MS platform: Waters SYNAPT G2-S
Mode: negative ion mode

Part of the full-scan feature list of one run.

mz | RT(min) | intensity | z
208.988 | 17.49 | 4.3e2 | -
571.349 | 17.49 | 3.7e2 | -
267.234 | 17.49 | 3.6e2 | -
353.142 | 17.54 | 5.9e2 | -
295.156 | 17.54 | 5.5e2 | -
249.033 | 17.54 | 5.4e2 | -
777.606 | 17.54 | 3.7e2 | -
1064.653 | 17.54 | 3.5e2 | -
1060.990 | 17.59 | 6.7e2 | -
683.427 | 17.59 | 5.4e2 | -
322.214 | 17.59 | 4.7e2 | -
512.881 | 17.59 | 4.4e2 | -
461.161 | 17.59 | 4.3e2 | -
201.994 | 17.59 | 3.9e2 | -
224.130 | 17.59 | 3.9e2 | -
692.543 | 17.59 | 3.3e2 | -
331.192 | 17.64 | 4.8e2 | -
295.186 | 17.64 | 4.7e2 | -
356.162 | 17.64 | 4.4e2 | -
413.237 | 17.64 | 3.4e2 | -
247.171 | 17.64 | 3.3e2 | -
1048.990 | 17.69 | 6.2e2 | -
275.167 | 17.69 | 5.2e2 | -
287.187 | 17.69 | 4.8e2 | -
1075.005 | 17.69 | 4.8e2 | -
187.134 | 17.69 | 3.7e2 | -
367.360 | 17.74 | 6.6e2 | -
282.253 | 17.74 | 6.0e2 | -
341.205 | 17.74 | 5.1e2 | -
792.496 | 17.74 | 4.1e2 | -
1055.879 | 17.74 | 4.1e2 | -
319.229 | 17.74 | 3.8e2 | -
140.011 | 17.74 | 3.7e2 | -
817.513 | 17.74 | 3.4e2 | -
135.895 | 17.74 | 2.9e2 | -
195.139 | 17.79 | 6.5e2 | -
1064.008 | 17.79 | 5.6e2 | -
225.150 | 17.79 | 5.2e2 | -
729.680 | 17.79 | 4.2e2 | -
267.146 | 17.84 | 6.1e2 | -
341.271 | 17.84 | 4.2e2 | -
282.959 | 17.84 | 3.7e2 | -
558.813 | 17.84 | 3.7e2 | -
265.181 | 17.84 | 3.6e2 | -
227.094 | 17.84 | 3.4e2 | -
640.454 | 17.92 | 4.5e2 | -
237.909 | 17.92 | 3.8e2 | -
98.939 | 17.92 | 3.8e2 | -
723.581 | 17.92 | 3.7e2 | -
384.193 | 17.92 | 3.7e2 | -
314.953 | 17.92 | 3.3e2 | -
320.973 | 17.92 | 3.2e2 | -
492.823 | 17.92 | 3.2e2 | -
194.083 | 17.97 | 5.7e2 | -
242.083 | 17.97 | 5.6e2 | -
1091.035 | 17.97 | 5.3e2 | -
477.328 | 17.97 | 4.9e2 | -
516.828 | 17.97 | 3.9e2 | -
201.114 | 17.97 | 3.7e2 | -
628.798 | 17.97 | 3.4e2 | -
103.976 | 17.97 | 3.4e2 | -
805.412 | 17.97 | 3.4e2 | -
1081.005 | 18.02 | 4.4e2 | -
117.920 | 18.02 | 4.0e2 | -
244.986 | 18.02 | 3.9e2 | -
1089.020 | 18.02 | 3.8e2 | -
641.380 | 18.02 | 3.7e2 | -
416.894 | 18.02 | 3.6e2 | -
298.246 | 18.02 | 3.2e2 | -
777.605 | 18.02 | 2.9e2 | -
295.182 | 18.07 | 6.4e2 | -
704.817 | 18.07 | 5.1e2 | -
381.376 | 18.07 | 4.6e2 | -
411.349 | 18.07 | 3.5e2 | -
317.212 | 18.07 | 3.2e2 | -
529.430 | 18.07 | 3.2e2 | -
186.114 | 18.12 | 5.8e2 | -
160.977 | 18.12 | 4.9e2 | -
367.216 | 18.12 | 4.0e2 | -
336.229 | 18.12 | 3.8e2 | -
612.397 | 18.12 | 3.8e2 | -
299.203 | 18.12 | 3.6e2 | -
317.952 | 18.12 | 3.6e2 | -
154.906 | 18.12 | 3.2e2 | -
395.391 | 18.17 | 5.7e2 | -
492.363 | 18.17 | 4.2e2 | -
519.372 | 18.17 | 3.8e2 | -
223.099 | 18.17 | 3.8e2 | -
201.993 | 18.17 | 3.7e2 | -
411.385 | 18.17 | 3.6e2 | -
241.048 | 18.17 | 3.2e2 | -
342.970 | 18.17 | 3.1e2 | -
267.159 | 18.22 | 6.1e2 | -
182.083 | 18.22 | 4.5e2 | -
503.322 | 18.22 | 4.4e2 | -
251.130 | 18.22 | 4.0e2 | -
387.115 | 18.22 | 3.4e2 | -
612.314 | 18.27 | 5.3e2 | -
1055.878 | 18.27 | 5.1e2 | -
84.938 | 18.27 | 4.9e2 | -
323.222 | 18.27 | 4.4e2 | -
339.255 | 18.27 | 4.1e2 | -
365.237 | 18.27 | 3.9e2 | -
207.104 | 18.27 | 3.5e2 | -
278.146 | 18.27 | 3.3e2 | -
290.142 | 18.27 | 3.2e2 | -
723.582 | 18.33 | 4.5e2 | -
272.232 | 18.33 | 4.4e2 | -
280.920 | 18.33 | 3.9e2 | -
481.427 | 18.33 | 3.7e2 | -
201.965 | 18.33 | 3.6e2 | -
765.584 | 18.33 | 3.5e2 | -
474.288 | 18.40 | 4.1e2 | -
626.800 | 18.40 | 3.8e2 | -
281.104 | 18.40 | 3.2e2 | -
378.159 | 18.40 | 3.0e2 | -
667.519 | 18.45 | 4.6e2 | -
503.322 | 18.45 | 4.4e2 | -
517.197 | 18.45 | 4.3e2 | -
298.246 | 18.45 | 3.6e2 | -
282.959 | 18.45 | 3.5e2 | -
173.119 | 18.45 | 3.4e2 | -
459.329 | 18.45 | 3.2e2 | -
397.161 | 18.50 | 6.6e2 | -
681.534 | 18.50 | 5.5e2 | -
709.565 | 18.50 | 5.3e2 | -
237.079 | 18.50 | 5.2e2 | -
817.514 | 18.50 | 3.8e2 | -
512.881 | 18.50 | 3.0e2 | -
716.479 | 18.56 | 6.4e2 | -
216.936 | 18.56 | 5.2e2 | -
223.985 | 18.56 | 4.6e2 | -
117.928 | 18.56 | 4.5e2 | -
287.223 | 18.56 | 4.2e2 | -
768.713 | 18.56 | 3.5e2 | -
477.327 | 18.56 | 3.4e2 | -
445.148 | 18.56 | 3.4e2 | -
714.844 | 18.56 | 3.1e2 | -
485.280 | 18.56 | 3.1e2 | -
209.082 | 18.61 | 5.4e2 | -
344.964 | 18.61 | 4.9e2 | -
244.986 | 18.61 | 4.7e2 | -
215.038 | 18.61 | 4.5e2 | -
1064.656 | 18.61 | 4.4e2 | -
411.322 | 18.61 | 4.3e2 | -
737.596 | 18.61 | 4.1e2 | -
211.135 | 18.61 | 4.0e2 | -
273.000 | 18.61 | 3.7e2 | -
146.985 | 18.66 | 5.7e2 | -
666.063 | 18.66 | 5.0e2 | -
141.002 | 18.66 | 4.8e2 | -
573.438 | 18.66 | 4.6e2 | -
696.554 | 18.66 | 4.6e2 | -
251.016 | 18.66 | 4.5e2 | -
228.161 | 18.66 | 4.5e2 | -
351.139 | 18.66 | 4.4e2 | -
229.145 | 18.66 | 4.1e2 | -
171.103 | 18.66 | 3.9e2 | -
293.141 | 18.66 | 3.9e2 | -
336.230 | 18.66 | 3.8e2 | -
323.910 | 18.66 | 3.8e2 | -
463.312 | 18.66 | 3.0e2 | -
119.947 | 18.71 | 6.6e2 | -
215.129 | 18.71 | 5.1e2 | -
255.065 | 18.71 | 4.8e2 | -
291.081 | 18.71 | 4.5e2 | -
102.932 | 18.71 | 4.1e2 | -
942.648 | 18.71 | 4.0e2 | -
322.215 | 18.71 | 4.0e2 | -
243.953 | 18.71 | 3.9e2 | -
329.198 | 18.71 | 3.7e2 | -
223.134 | 18.76 | 5.1e2 | -
160.916 | 18.76 | 4.3e2 | -
987.798 | 18.76 | 4.1e2 | -
68.996 | 18.76 | 4.1e2 | -
471.335 | 18.76 | 3.6e2 | -
283.228 | 18.76 | 3.4e2 | -
286.145 | 18.76 | 3.4e2 | -
729.678 | 18.76 | 2.9e2 | -
421.228 | 18.81 | 4.3e2 | -
441.255 | 18.81 | 4.3e2 | -
354.204 | 18.81 | 4.1e2 | -
710.633 | 18.81 | 3.8e2 | -
395.390 | 18.81 | 3.5e2 | -
319.229 | 18.81 | 2.8e2 | -
222.841 | 18.89 | 6.2e2 | -
194.083 | 18.89 | 5.7e2 | -
400.911 | 18.89 | 4.6e2 | -
443.304 | 18.89 | 4.4e2 | -
208.987 | 18.89 | 4.2e2 | -
223.099 | 18.89 | 4.0e2 | -
365.200 | 18.89 | 3.4e2 | -
212.911 | 18.94 | 6.7e2 | -
218.875 | 18.94 | 5.9e2 | -
492.361 | 18.94 | 3.6e2 | -
569.304 | 18.94 | 3.3e2 | -
158.893 | 18.99 | 6.1e2 | -
425.259 | 18.99 | 4.7e2 | -
242.083 | 18.99 | 4.7e2 | -
327.264 | 18.99 | 4.5e2 | -
281.104 | 18.99 | 4.0e2 | -
571.350 | 18.99 | 3.6e2 | -
278.830 | 18.99 | 3.5e2 | -
296.952 | 18.99 | 3.4e2 | -
276.833 | 18.99 | 3.0e2 | -
442.306 | 18.99 | 2.8e2 | -
151.040 | 19.04 | 5.6e2 | -
354.850 | 19.04 | 3.5e2 | -
323.109 | 19.09 | 5.8e2 | -
161.893 | 19.09 | 5.5e2 | -
224.130 | 19.09 | 5.0e2 | -
479.378 | 19.09 | 4.2e2 | -
227.166 | 19.09 | 4.1e2 | -
395.318 | 19.14 | 5.0e2 | -
282.958 | 19.14 | 4.5e2 | -
585.368 | 19.14 | 4.3e2 | -
641.631 | 19.14 | 4.1e2 | -
255.922 | 19.14 | 4.1e2 | -
560.811 | 19.14 | 3.9e2 | -
279.128 | 19.14 | 3.9e2 | -
558.813 | 19.14 | 3.8e2 | -
492.823 | 19.14 | 3.6e2 | -
345.137 | 19.14 | 3.2e2 | -
220.872 | 19.19 | 5.7e2 | -
533.294 | 19.19 | 5.4e2 | -
728.641 | 19.19 | 3.4e2 | -
586.815 | 19.19 | 3.2e2 | -
568.842 | 19.24 | 6.6e2 | -
206.943 | 19.24 | 5.4e2 | -
180.033 | 19.24 | 4.7e2 | -
171.048 | 19.24 | 4.6e2 | -
411.324 | 19.24 | 4.3e2 | -
130.993 | 19.24 | 3.8e2 | -
172.942 | 19.29 | 6.8e2 | -
203.941 | 19.29 | 6.4e2 | -
200.941 | 19.29 | 6.0e2 | -
652.804 | 19.29 | 5.8e2 | -
366.876 | 19.29 | 5.7e2 | -
434.864 | 19.29 | 5.6e2 | -
502.852 | 19.29 | 5.0e2 | -
516.829 | 19.29 | 4.3e2 | -
638.829 | 19.29 | 3.9e2 | -
292.948 | 19.29 | 3.9e2 | -
584.816 | 19.29 | 3.6e2 | -
448.841 | 19.29 | 3.0e2 | -
694.788 | 19.29 | 2.9e2 | -
596.842 | 19.37 | 6.5e2 | -
580.869 | 19.37 | 6.5e2 | -
798.805 | 19.37 | 6.2e2 | -
704.818 | 19.37 | 5.3e2 | -
570.840 | 19.37 | 5.2e2 | -
664.831 | 19.37 | 4.2e2 | -
756.825 | 19.42 | 5.6e2 | -
460.867 | 19.42 | 5.4e2 | -
367.908 | 19.42 | 5.3e2 | -
528.855 | 19.42 | 5.2e2 | -
610.821 | 19.42 | 5.1e2 | -
416.893 | 19.42 | 4.9e2 | -
428.963 | 19.42 | 4.6e2 | -
324.892 | 19.42 | 4.1e2 | -
876.828 | 19.42 | 3.6e2 | -
430.929 | 19.42 | 3.0e2 | -
186.930 | 19.47 | 6.7e2 | -
336.942 | 19.47 | 5.0e2 | -
582.880 | 19.47 | 3.6e2 | -
420.904 | 19.47 | 3.2e2 | -
556.882 | 19.47 | 3.1e2 | -
446.906 | 19.52 | 6.3e2 | -
268.956 | 19.52 | 5.7e2 | -
394.893 | 19.52 | 2.8e2 | -
129.041 | 19.57 | 4.0e2 | -
